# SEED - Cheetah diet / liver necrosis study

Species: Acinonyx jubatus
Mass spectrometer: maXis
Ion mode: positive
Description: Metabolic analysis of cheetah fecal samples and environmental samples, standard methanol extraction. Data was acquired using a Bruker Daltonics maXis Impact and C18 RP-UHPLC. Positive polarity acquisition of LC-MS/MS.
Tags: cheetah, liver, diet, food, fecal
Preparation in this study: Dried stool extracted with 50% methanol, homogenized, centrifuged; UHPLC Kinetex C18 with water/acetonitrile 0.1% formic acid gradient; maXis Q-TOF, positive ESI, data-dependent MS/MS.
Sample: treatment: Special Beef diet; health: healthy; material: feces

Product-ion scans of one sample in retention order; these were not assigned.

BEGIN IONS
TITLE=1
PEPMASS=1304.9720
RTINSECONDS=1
644.013 6
683.946 26
685.953 9
701.962 100
702.964 13
703.962 53
704.952 7
711.963 19
713.956 14
1304.973 23
END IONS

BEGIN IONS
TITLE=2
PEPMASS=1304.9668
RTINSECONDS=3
683.951 19
684.960 5
685.950 13
701.963 100
702.966 9
703.961 48
704.957 10
711.959 17
713.955 9
1304.972 21
END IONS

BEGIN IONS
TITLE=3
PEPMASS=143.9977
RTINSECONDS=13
70.068 2
72.083 20
83.063 3
84.082 55
84.961 100
86.100 2
102.971 4
112.023 6
112.114 11
112.968 2
113.030 29
117.042 2
120.981 2
126.038 8
END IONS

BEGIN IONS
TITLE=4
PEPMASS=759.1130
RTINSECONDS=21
121.066 37
122.069 2
138.092 17
139.095 1
540.007 2
622.029 100
623.034 14
624.037 2
END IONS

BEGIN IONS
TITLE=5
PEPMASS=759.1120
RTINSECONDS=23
121.066 42
122.068 5
138.092 11
140.072 3
540.001 4
622.031 100
623.035 15
END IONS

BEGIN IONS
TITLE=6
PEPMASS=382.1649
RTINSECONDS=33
84.961 10
120.082 22
156.035 12
174.044 13
184.028 100
185.032 9
192.055 7
202.039 93
203.044 6
217.084 3
220.049 39
255.102 4
283.098 19
301.106 7
END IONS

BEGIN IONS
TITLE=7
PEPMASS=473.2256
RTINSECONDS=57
86.097 3
116.071 11
122.060 4
133.078 4
161.072 3
166.050 3
195.078 61
196.082 10
197.080 3
213.087 4
223.071 100
224.074 14
294.143 6
322.141 10
END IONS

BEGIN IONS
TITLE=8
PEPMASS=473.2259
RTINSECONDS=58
116.070 12
166.052 2
167.084 5
179.086 3
195.078 61
196.080 10
213.090 7
215.139 4
223.072 100
224.077 16
232.145 3
241.081 3
294.147 8
322.140 11
END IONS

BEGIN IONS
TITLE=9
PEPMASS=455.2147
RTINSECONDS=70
72.084 3
116.071 19
122.062 3
129.102 4
133.076 2
147.078 2
155.082 3
195.077 67
196.079 11
223.071 100
224.074 9
232.148 3
294.147 11
322.138 6
END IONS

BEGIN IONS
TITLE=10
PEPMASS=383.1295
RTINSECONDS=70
132.083 2
144.081 3
159.093 11
160.098 2
221.015 39
222.017 4
223.029 100
224.030 11
225.028 35
226.029 2
239.024 18
240.027 2
241.037 20
243.039 6
END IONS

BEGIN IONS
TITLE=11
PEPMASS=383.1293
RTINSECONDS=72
130.065 4
144.080 2
159.092 8
221.014 50
222.016 4
223.029 100
224.034 15
225.027 45
226.027 3
239.026 23
240.032 2
241.037 19
242.030 2
243.037 11
END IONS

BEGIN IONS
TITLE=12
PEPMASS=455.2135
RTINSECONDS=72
116.071 16
122.059 4
133.076 4
144.083 3
161.071 4
195.077 66
196.081 9
213.084 4
223.072 100
224.074 16
232.142 5
244.127 3
294.147 8
322.140 7
END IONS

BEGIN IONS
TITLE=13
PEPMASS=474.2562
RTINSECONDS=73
86.100 5
144.080 16
183.111 8
187.109 45
188.107 6
195.077 40
196.087 6
223.072 100
224.074 6
270.147 7
274.144 10
322.138 8
END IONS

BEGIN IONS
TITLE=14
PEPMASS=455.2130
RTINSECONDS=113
116.070 18
149.071 4
171.104 4
195.077 64
196.080 12
223.072 100
224.075 22
278.145 5
294.146 13
295.143 5
322.138 7
323.142 5
END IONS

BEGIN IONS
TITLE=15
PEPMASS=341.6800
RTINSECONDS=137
86.099 22
110.072 100
111.076 9
120.081 8
138.070 9
159.078 8
207.089 7
221.105 9
249.098 10
252.110 11
267.112 8
288.109 8
306.118 17
324.134 22
END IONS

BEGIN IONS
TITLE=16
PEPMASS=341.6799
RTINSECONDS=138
72.082 6
86.099 25
110.072 100
111.077 6
122.073 9
141.103 5
159.077 8
186.124 7
207.087 12
221.104 13
243.088 5
267.111 7
306.119 10
324.131 11
END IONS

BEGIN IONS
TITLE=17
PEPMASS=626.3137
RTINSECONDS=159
70.067 2
147.077 2
244.130 5
331.954 2
394.973 3
413.981 3
477.000 2
477.984 3
478.989 4
541.008 16
559.019 4
622.025 7
623.031 100
624.034 30
END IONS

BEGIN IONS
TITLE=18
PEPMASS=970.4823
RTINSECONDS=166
416.143 9
487.175 13
569.228 9
586.247 19
682.303 14
685.312 14
699.331 45
700.336 18
770.405 11
781.374 20
782.380 10
798.398 100
799.401 37
970.480 28
END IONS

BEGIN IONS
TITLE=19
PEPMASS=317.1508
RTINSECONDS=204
96.082 23
106.065 17
124.076 100
125.080 11
130.067 7
136.076 10
146.096 10
149.063 6
152.073 12
192.103 6
213.102 7
241.093 9
256.096 5
289.155 10
END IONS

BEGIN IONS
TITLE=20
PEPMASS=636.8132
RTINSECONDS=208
120.083 14
173.091 8
183.150 12
186.124 13
211.145 9
214.120 21
215.139 100
216.141 10
311.176 7
312.190 35
313.190 6
323.103 7
425.274 9
585.264 7
END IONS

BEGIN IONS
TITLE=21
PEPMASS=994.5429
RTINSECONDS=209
126.057 5
189.086 3
227.173 5
421.279 4
508.245 4
574.275 5
655.295 4
671.323 15
672.337 5
768.378 100
769.381 49
770.381 11
771.376 3
994.537 34
END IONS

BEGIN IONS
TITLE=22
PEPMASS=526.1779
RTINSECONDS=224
86.098 4
271.061 5
324.984 5
327.013 4
356.969 7
384.014 4
387.186 10
405.192 11
485.152 50
486.154 13
503.162 100
504.169 29
505.168 9
521.175 6
END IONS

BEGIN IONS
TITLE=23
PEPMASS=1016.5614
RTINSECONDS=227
344.122 60
457.205 34
541.226 25
558.257 67
559.255 22
653.327 27
671.333 53
754.374 30
755.365 25
772.380 30
867.460 36
868.465 27
885.465 31
1016.559 100
END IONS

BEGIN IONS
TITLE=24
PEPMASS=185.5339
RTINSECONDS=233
84.962 5
97.970 4
118.043 6
137.024 14
147.011 18
151.056 7
152.065 16
153.070 9
156.015 24
165.021 48
174.026 100
181.065 22
182.066 5
183.030 6
END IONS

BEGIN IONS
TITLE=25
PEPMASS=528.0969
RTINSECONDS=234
86.097 7
157.133 6
183.151 7
208.065 5
229.154 6
248.096 8
255.067 13
274.038 7
277.047 100
278.050 17
283.049 11
311.030 5
329.036 6
460.252 7
END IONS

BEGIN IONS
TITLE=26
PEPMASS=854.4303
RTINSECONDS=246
201.125 14
205.097 11
302.151 100
312.161 20
330.165 40
344.181 19
415.248 11
443.249 81
444.257 11
457.263 18
528.341 28
556.334 72
557.331 12
854.425 17
END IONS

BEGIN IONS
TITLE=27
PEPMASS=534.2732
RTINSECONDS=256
393.210 18
411.221 56
412.224 13
429.233 87
430.235 23
447.242 100
448.246 33
465.254 87
466.256 23
483.265 61
483.360 13
484.265 19
493.247 10
511.258 26
END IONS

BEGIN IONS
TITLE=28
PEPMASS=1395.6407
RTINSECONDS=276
109.029 36
127.040 14
145.051 10
163.062 16
169.051 100
170.054 11
229.071 37
289.092 59
421.347 22
422.351 9
439.358 42
440.362 15
457.366 30
458.368 11
END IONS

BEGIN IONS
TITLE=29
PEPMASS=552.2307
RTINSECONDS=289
393.206 18
395.227 74
396.230 22
411.219 36
412.213 13
413.237 100
414.242 24
431.246 36
432.252 11
493.194 68
494.199 20
509.185 10
511.205 55
512.211 18
END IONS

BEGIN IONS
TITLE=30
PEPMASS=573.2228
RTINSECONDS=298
166.086 25
283.060 28
329.090 9
395.225 5
413.194 6
430.216 8
448.140 100
449.143 75
450.150 20
529.212 8
533.218 6
573.224 9
END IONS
